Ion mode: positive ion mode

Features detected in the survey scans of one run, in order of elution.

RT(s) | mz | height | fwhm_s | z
587 | 111.523 | 1.5e1 | 9 | -
587 | 138.991 | 6.1e0 | 6 | -
587 | 141.966 | 4.7e1 | 4 | -
588 | 169.975 | 2.0e1 | 4 | -
588 | 154.993 | 1.9e1 | 9 | -
588 | 303.859 | 7.1e0 | 5 | -
588 | 143.960 | 1.8e1 | 4 | -
589 | 128.955 | 4.5e1 | 19 | -
589 | 158.004 | 1.4e1 | 16 | -
589 | 142.991 | 6.1e0 | 3 | -
590 | 185.984 | 5.1e0 | 4 | -
591 | 110.524 | 6.1e0 | 9 | -
591 | 165.986 | 6.1e0 | 6 | -
592 | 169.979 | 1.5e1 | 2 | -
592 | 112.965 | 1.4e1 | 10 | -
592 | 1179.245 | 6.1e0 | 4 | -
592 | 143.965 | 1.5e1 | 3 | -
592 | 183.078 | 1.4e1 | 6 | -
592 | 159.972 | 1.2e1 | 4 | -
592 | 102.096 | 7.1e0 | 11 | -
592 | 1179.804 | 6.1e0 | 3 | -
593 | 953.404 | 1.3e1 | 4 | -
593 | 140.999 | 1.1e1 | 5 | -
593 | 333.191 | 6.1e0 | 3 | -
594 | 154.992 | 2.4e1 | 6 | -
595 | 141.961 | 4.4e1 | 20 | -
595 | 113.020 | 1.1e1 | 12 | -
597 | 139.022 | 8.1e0 | 5 | -
597 | 101.077 | 6.1e0 | 4 | -
598 | 157.999 | 1.2e1 | 5 | -
599 | 184.976 | 1.9e1 | 7 | -
599 | 154.989 | 2.0e1 | 5 | -
599 | 102.035 | 6.1e0 | 6 | -
600 | 110.022 | 2.7e1 | 27 | -
601 | 141.964 | 4.8e1 | 6 | -
601 | 415.188 | 2.0e1 | 6 | -
601 | 144.987 | 7.1e0 | 3 | -
601 | 110.522 | 7.1e0 | 5 | -
601 | 460.237 | 1.9e1 | 6 | -
601 | 446.228 | 1.1e1 | 4 | -
601 | 153.978 | 7.1e0 | 5 | -
602 | 171.994 | 1.2e1 | 6 | -
602 | 114.979 | 1.0e1 | 5 | -
602 | 156.969 | 9.1e0 | 4 | -
603 | 111.524 | 1.8e1 | 12 | -
604 | 113.018 | 1.4e1 | 6 | -
604 | 111.986 | 2.3e1 | 3 | -
605 | 128.957 | 3.6e1 | 4 | -
605 | 169.982 | 1.3e1 | 7 | -
605 | 100.013 | 7.1e0 | 6 | -
605 | 112.520 | 1.3e1 | 6 | -
606 | 114.971 | 1.1e1 | 6 | -
606 | 140.997 | 8.6e0 | 6 | -
607 | 156.955 | 6.0e0 | 4 | -
608 | 186.957 | 4.1e1 | 9 | -
608 | 140.957 | 8.2e0 | 3 | -
609 | 130.008 | 8.1e0 | 4 | -
609 | 147.972 | 5.1e0 | 6 | -
610 | 415.182 | 3.5e1 | 4 | -
610 | 115.970 | 1.9e1 | 8 | -
610 | 117.964 | 9.1e0 | 4 | -
610 | 460.243 | 3.3e1 | 4 | -
610 | 153.982 | 7.1e0 | 6 | -
611 | 100.017 | 8.1e0 | 11 | -
611 | 303.874 | 6.1e0 | 5 | -
611 | 113.021 | 9.1e0 | 6 | -
611 | 182.958 | 8.1e0 | 4 | -
612 | 128.957 | 3.4e1 | 5 | -
612 | 338.216 | 1.7e1 | 4 | -
612 | 318.281 | 1.6e1 | 4 | -
612 | 297.239 | 1.2e1 | 3 | -
612 | 156.967 | 5.9e0 | 5 | -
613 | 114.974 | 8.1e0 | 3 | -
613 | 615.272 | 7.1e0 | 4 | -
613 | 143.961 | 1.4e1 | 7 | -
613 | 142.973 | 7.1e0 | 3 | -
614 | 660.312 | 1.2e1 | 4 | -
614 | 130.013 | 8.1e0 | 8 | -
614 | 293.199 | 6.1e0 | 3 | -
614 | 360.297 | 4.5e1 | 8 | -
614 | 338.226 | 2.4e1 | 3 | -
614 | 111.982 | 1.8e1 | 5 | -
614 | 367.617 | 1.1e1 | 5 | -
615 | 346.276 | 4.7e1 | 5 | -
615 | 694.346 | 3.5e1 | 5 | -
615 | 730.226 | 2.8e1 | 8 | -
615 | 382.252 | 1.3e1 | 5 | -
615 | 113.023 | 1.2e1 | 4 | -
615 | 112.957 | 1.1e1 | 7 | -
615 | 135.120 | 1.5e1 | 5 | -
615 | 111.525 | 1.5e1 | 8 | -
615 | 165.987 | 8.1e0 | 4 | -
616 | 141.960 | 4.4e1 | 18 | -
616 | 191.179 | 1.5e1 | 6 | -
616 | 695.343 | 1.4e1 | 5 | -
617 | 145.931 | 1.2e1 | 6 | -
617 | 368.128 | 1.2e1 | 5 | -
617 | 102.033 | 7.1e0 | 6 | -
617 | 128.953 | 3.1e1 | 12 | -
617 | 660.298 | 1.4e1 | 6 | -
618 | 497.274 | 3.3e1 | 5 | -
618 | 139.990 | 2.8e1 | 25 | -
618 | 113.020 | 1.5e1 | 10 | -
618 | 261.218 | 1.4e1 | 3 | -
618 | 159.961 | 9.1e0 | 4 | -
619 | 184.981 | 1.8e1 | 10 | -
619 | 114.977 | 8.1e0 | 5 | -
620 | 191.174 | 1.1e1 | 3 | -
620 | 102.096 | 6.1e0 | 6 | -
621 | 169.978 | 1.2e1 | 4 | -
621 | 100.015 | 7.1e0 | 3 | -
622 | 404.318 | 5.3e1 | 5 | -
622 | 347.279 | 1.2e1 | 2 | -
622 | 390.300 | 4.6e1 | 13 | -
622 | 141.962 | 3.8e1 | 3 | -
622 | 677.304 | 1.4e1 | 13 | -
623 | 110.023 | 3.1e1 | 26 | -
623 | 102.035 | 7.1e0 | 5 | -
623 | 731.227 | 3.5e1 | 10 | -
623 | 366.130 | 3.0e1 | 6 | -
623 | 405.307 | 1.6e1 | 5 | -
623 | 376.285 | 7.9e0 | 3 | -
623 | 100.017 | 6.1e0 | 4 | -
624 | 705.270 | 2.2e1 | 4 | -
624 | 696.356 | 1.4e1 | 3 | -
624 | 706.250 | 7.1e0 | 4 | -
624 | 367.125 | 5.5e1 | 6 | -
624 | 368.123 | 2.7e1 | 2 | -
625 | 186.953 | 4.1e1 | 11 | -
625 | 112.969 | 1.2e1 | 6 | -
626 | 110.522 | 7.1e0 | 6 | -
627 | 425.257 | 1.6e1 | 6 | -
627 | 128.956 | 3.0e1 | 5 | -
628 | 100.016 | 1.0e1 | 5 | -
628 | 139.028 | 9.2e0 | 4 | -
629 | 130.967 | 1.8e1 | 4 | -
629 | 171.992 | 7.1e0 | 4 | -
630 | 112.964 | 7.7e0 | 5 | -
630 | 102.100 | 7.6e0 | 5 | -
630 | 392.167 | 5.4e0 | 3 | -
631 | 111.986 | 1.5e1 | 11 | -
631 | 130.005 | 6.3e0 | 9 | -
631 | 139.989 | 3.6e1 | 8 | -
632 | 186.957 | 3.8e1 | 3 | -
632 | 617.205 | 1.8e1 | 6 | -
632 | 140.962 | 5.7e0 | 6 | -
634 | 540.270 | 1.7e1 | 4 | -
634 | 595.247 | 1.0e1 | 7 | -
634 | 141.962 | 4.3e1 | 20 | -
634 | 492.229 | 3.7e1 | 3 | -
634 | 158.002 | 1.2e1 | 6 | -
634 | 241.873 | 1.1e1 | 4 | -
634 | 516.287 | 7.1e0 | 3 | -
635 | 169.976 | 1.3e1 | 5 | -
635 | 159.971 | 1.1e1 | 10 | -
635 | 258.879 | 6.1e0 | 4 | -
635 | 139.022 | 5.1e0 | 6 | -
635 | 139.989 | 2.9e1 | 14 | -
635 | 165.987 | 6.1e0 | 5 | -
635 | 117.964 | 6.1e0 | 5 | -
635 | 101.965 | 5.1e0 | 4 | -
636 | 115.970 | 2.9e1 | 7 | -
636 | 112.966 | 1.0e1 | 4 | -
636 | 368.124 | 8.1e0 | 2 | -
636 | 236.934 | 6.7e0 | 3 | -
636 | 277.209 | 5.5e0 | 5 | -
637 | 128.953 | 3.3e1 | 14 | -
637 | 111.522 | 2.4e1 | 15 | -
637 | 159.966 | 1.5e1 | 4 | -
637 | 140.991 | 1.1e1 | 3 | -
638 | 114.970 | 9.6e0 | 3 | -
639 | 112.520 | 1.5e1 | 17 | -
639 | 733.221 | 1.0e1 | 4 | -
639 | 432.190 | 5.9e0 | 5 | -
640 | 171.993 | 9.1e0 | 6 | -
641 | 516.273 | 5.1e0 | 6 | -
642 | 520.288 | 1.8e1 | 6 | -
642 | 111.990 | 1.5e1 | 5 | -
642 | 596.252 | 1.1e1 | 4 | -
642 | 128.949 | 3.0e1 | 4 | -
642 | 184.979 | 1.8e1 | 4 | -
642 | 159.968 | 1.0e1 | 5 | -
643 | 335.244 | 4.6e1 | 5 | -
643 | 241.879 | 1.3e1 | 3 | -
644 | 101.014 | 5.1e0 | 4 | -
644 | 102.033 | 6.5e0 | 4 | -
644 | 101.513 | 5.1e0 | 3 | -
645 | 186.959 | 3.0e1 | 5 | -
645 | 477.253 | 3.6e1 | 3 | -
645 | 102.038 | 5.1e0 | 4 | -
646 | 140.998 | 1.1e1 | 3 | -
647 | 165.991 | 8.1e0 | 4 | -
647 | 113.016 | 1.2e1 | 4 | -
647 | 156.974 | 9.1e0 | 2 | -
648 | 141.963 | 4.0e1 | 3 | -
649 | 111.522 | 2.0e1 | 10 | -
649 | 128.957 | 2.9e1 | 7 | -
649 | 111.984 | 1.7e1 | 5 | -
650 | 102.094 | 6.1e0 | 7 | -
651 | 182.971 | 1.6e1 | 4 | -
